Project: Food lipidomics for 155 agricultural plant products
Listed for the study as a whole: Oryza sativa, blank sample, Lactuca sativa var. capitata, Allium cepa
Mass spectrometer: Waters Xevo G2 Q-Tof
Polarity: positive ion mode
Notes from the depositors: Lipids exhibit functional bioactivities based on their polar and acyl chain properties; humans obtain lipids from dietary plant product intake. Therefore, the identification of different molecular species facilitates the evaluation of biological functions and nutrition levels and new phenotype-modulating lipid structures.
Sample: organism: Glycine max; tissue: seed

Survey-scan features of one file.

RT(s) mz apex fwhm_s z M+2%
801 153.0937 7.8e2 6 - -
801 179.1063 7.5e2 4 - -
801 115.0740 7.1e2 1 - -
801 165.0893 6.1e2 1 - -
802 195.1210 5.9e2 3 - -
802 211.1341 2.1e3 32 - -
802 188.9538 1.2e3 2 - -
802 229.1441 1.1e3 13 - -
802 253.1435 1.1e3 4 - -
802 253.1827 8.5e2 1 - -
802 127.0765 5.2e2 3 - -
802 213.1153 1.3e3 3 - -
802 228.1959 9.7e2 4 - -
802 246.1343 8.3e2 2 - -
802 187.1013 5.3e2 2 - -
802 267.1525 8.7e2 2 - -
802 213.1503 5.8e2 3 - -
803 185.1201 9.4e2 5 - -
803 241.1463 9.7e2 1 - -
803 251.1878 8.5e2 3 - -
803 171.1031 8.3e2 3 - -
803 183.1021 2.0e3 39 - -
803 215.1299 7.3e2 3 - -
803 195.1374 6.5e2 4 - -
803 272.1473 5.7e2 4 - -
803 190.9621 1.0e3 3 - -
804 255.1595 1.0e3 18 - -
804 171.1460 9.2e2 1 - -
804 129.1005 6.8e2 5 - -
804 243.1637 5.6e2 2 - -
804 195.1241 9.1e2 3 - -
804 111.0809 6.8e2 2 - -
804 237.1457 6.3e2 3 - -
804 209.1548 6.2e2 2 - -
804 164.9583 1.0e3 2 - -
804 279.1543 8.2e2 2 - -
804 257.1394 7.1e2 2 - -
804 269.1336 6.2e2 3 - -
804 185.0835 6.0e2 4 - -
804 269.1759 5.5e2 3 - -
804 251.1835 9.1e2 4 - -
805 239.1269 1.1e3 5 - -
805 262.1661 1.0e3 7 - -
805 115.0794 7.4e2 4 - -
805 181.0874 6.9e2 3 - -
805 199.0989 5.6e2 5 - -
805 246.1703 1.0e3 3 - -
805 251.1247 6.2e2 5 - -
805 271.1535 5.2e2 3 - -
805 229.1460 1.6e3 4 - -
805 239.1307 8.2e2 3 - -
806 241.1485 6.2e2 2 - -
806 207.1646 5.9e2 2 - -
806 283.1596 5.5e2 5 - -
806 274.1715 9.4e2 2 - -
806 137.0974 6.3e2 2 - -
806 302.1647 5.7e2 2 - -
806 181.1275 5.7e2 2 - -
806 181.1232 6.8e2 6 - -
806 121.0998 6.6e2 1 - -
806 255.1245 6.2e2 2 - -
807 251.1861 8.7e2 3 - -
807 109.1024 5.6e2 3 - -
807 201.1132 8.7e2 10 - -
807 187.1333 5.8e2 7 - -
807 209.1176 9.7e2 5 - -
807 139.0520 9.7e2 13 - -
807 185.1176 8.4e2 5 - -
807 212.1332 6.0e2 1 - -
807 170.1292 1.6e3 20 - -
807 215.1266 5.3e2 3 - -
808 227.1287 2.5e3 22 - -
808 165.0886 9.1e2 3 - -
808 129.1079 5.8e2 2 - -
808 229.1423 1.4e3 3 - -
808 244.1560 1.1e3 4 - -
808 182.1949 9.6e2 2 - -
808 243.1252 6.0e2 1 - -
808 249.1134 5.4e2 3 - -
808 228.1958 1.2e3 2 - -
808 139.0725 6.5e2 2 - -
808 139.1133 5.9e2 3 - -
808 279.1560 5.2e2 5 - -
808 267.1494 8.3e2 5 - -
808 283.1551 6.8e2 5 - -
808 276.1761 6.6e2 3 - -
808 185.0831 6.0e2 4 - -
809 157.0874 1.2e3 10 - -
809 237.1498 6.8e2 11 - -
809 272.1946 5.6e2 1 - -
809 193.1466 6.1e2 2 - -
809 119.0879 1.1e3 2 - -
809 211.0988 8.9e2 6 - -
809 223.1322 6.5e2 3 - -
809 279.1617 5.9e2 10 - -
810 218.1396 5.6e2 1 - -
810 211.1368 1.6e3 4 - -
810 155.1083 1.4e3 13 - -
810 105.9533 6.1e2 7 - -
810 141.0925 1.0e3 2 - -
810 255.1217 5.5e2 3 - -
810 269.1390 7.6e2 5 - -
811 267.1184 7.2e2 3 - -
811 211.0933 1.0e3 3 - -
811 274.1674 8.2e2 3 - -
812 209.1181 1.2e3 5 - -
812 139.0475 1.1e3 3 - -
812 304.1706 1.0e3 2 - -
812 101.0626 6.6e2 2 - -
812 193.1220 5.5e2 5 - -
812 213.1113 1.4e3 4 - -
812 197.1168 1.0e3 9 - -
813 153.0923 9.6e2 4 - -
813 271.1551 8.5e2 4 - -
813 253.1764 7.1e2 2 - -
813 229.1072 6.8e2 5 - -
813 316.1767 6.8e2 2 - -
813 119.0918 9.2e2 9 - -
813 153.0983 8.7e2 1 - -
813 169.1256 6.0e2 6 - -
813 217.1091 5.9e2 3 - -
813 127.0782 5.4e2 4 - -
813 269.1762 5.3e2 4 - -
813 171.1499 1.6e3 4 - -
813 209.1557 8.2e2 1 - -
813 213.1487 6.6e2 5 - -
813 187.0952 8.7e2 6 - -
813 391.2819 5.5e2 5 - -
814 267.1525 7.9e2 3 - -
814 129.1055 6.5e2 10 - -
814 215.1279 5.6e2 4 - -
814 260.1521 9.6e2 5 - -
814 288.1861 8.4e2 5 - -
814 251.1895 6.5e2 5 - -
814 211.0979 6.4e2 2 - -
814 276.1470 5.9e2 1 - -
814 115.0731 5.4e2 2 - -
814 318.1888 5.3e2 4 - -
814 290.1631 6.0e2 4 - -
814 239.1297 1.3e3 4 - -
814 228.1930 9.6e2 4 - -
814 127.0760 6.3e2 2 - -
814 262.1637 6.0e2 2 - -
815 269.1352 1.3e3 1 - -
815 141.0936 7.7e2 4 - -
815 257.1407 6.6e2 3 - -
815 267.1608 6.5e2 2 - -
815 199.0999 5.5e2 3 - -
815 253.1460 1.0e3 2 - -
815 229.1153 6.8e2 2 - -
815 197.1536 6.8e2 1 - -
815 193.1283 6.7e2 1 - -
815 195.1204 6.7e2 3 - -
815 223.1371 6.6e2 1 - -
815 245.1446 5.8e2 3 - -
815 183.1026 2.0e3 14 1 -
815 213.1223 6.7e2 2 - -
815 243.1258 6.3e2 6 - -
815 211.0973 1.2e3 1 - -
816 271.1873 6.9e2 2 - -
816 241.1092 6.3e2 6 - -
816 201.1134 9.1e2 14 - -
816 187.0990 7.9e2 5 - -
816 215.1319 7.7e2 2 - -
816 195.1286 6.6e2 2 - -
816 223.1309 6.0e2 1 - -
816 255.1614 1.3e3 12 - -
816 218.1434 6.0e2 1 - -
816 199.0970 5.7e2 4 - -
817 185.1197 1.0e3 7 - -
817 237.1743 6.4e2 2 - -
817 304.1753 6.1e2 4 - -
817 130.1590 6.1e2 3 - -
817 167.1045 5.9e2 3 - -
817 129.0992 5.9e2 3 - -
817 260.1510 1.7e3 3 - -
817 244.1573 9.3e2 5 - -
817 195.1042 8.9e2 2 - -
817 262.1674 7.7e2 5 - -
817 151.0753 6.5e2 2 - -
817 253.1790 6.5e2 3 - -
817 285.1703 5.3e2 9 - -
817 258.1760 6.4e2 1 - -
817 288.1821 9.8e2 5 - -
817 169.1217 8.1e2 3 - -
818 195.1318 9.1e2 2 - -
818 223.1363 6.4e2 6 - -
818 229.1061 5.4e2 8 - -
818 229.1184 5.8e2 3 - -
818 304.1687 5.6e2 1 - -
819 255.1568 1.2e3 3 - -
819 119.0903 7.6e2 3 - -
819 267.1185 5.7e2 4 - -
819 209.1185 1.2e3 5 - -
819 171.0964 1.2e3 2 - -
819 246.1690 8.5e2 4 - -
819 169.1252 7.6e2 2 - -
819 151.0944 5.6e2 3 - -
819 111.0826 5.3e2 7 - -
819 147.9277 1.2e3 2 - -
